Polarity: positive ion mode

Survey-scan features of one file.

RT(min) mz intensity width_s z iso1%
0.09 186.958 2.5e1 6 - -
0.12 130.969 5.3e1 34 - -
0.14 158.002 2.0e1 3 - -
0.15 143.956 1.7e1 4 - -
0.16 142.964 1.5e1 7 - -
0.17 182.981 1.5e1 4 - -
0.24 113.970 4.5e1 8 - -
0.25 186.954 2.8e1 6 - -
0.25 118.948 1.4e1 7 - -
0.28 113.967 5.8e1 22 - -
0.36 128.954 3.7e1 11 - -
0.41 118.944 1.6e1 8 - -
0.47 186.953 2.1e1 6 - -
0.50 128.954 3.8e1 11 - -
0.50 158.003 2.5e1 3 - -
0.56 145.938 2.6e1 6 - -
0.56 158.006 1.7e1 4 - -
0.66 113.969 4.2e1 5 - -
0.68 146.165 4.4e1 5 - -
0.70 753.797 4.9e1 3 - -
0.70 116.991 3.1e1 2 - -
0.70 257.929 1.7e1 2 - -
0.71 450.873 7.9e1 3 - -
0.71 610.840 7.6e1 3 - -
0.71 498.876 6.7e1 2 - -
0.71 674.775 6.6e1 4 - -
0.71 496.873 6.5e1 4 - -
0.71 584.846 6.4e1 3 - -
0.71 452.866 6.1e1 3 - -
0.71 481.824 6.0e1 2 - -
0.71 869.754 5.5e1 3 - -
0.71 100.030 5.3e1 4 - -
0.71 263.926 4.8e1 4 - -
0.71 582.848 4.8e1 4 - -
0.71 446.801 4.5e1 3 - -
0.71 123.045 3.6e1 5 - -
0.71 899.716 3.6e1 2 - -
0.71 497.866 3.6e1 4 - -
0.71 569.801 3.6e1 4 - -
0.71 842.745 3.5e1 3 1 77
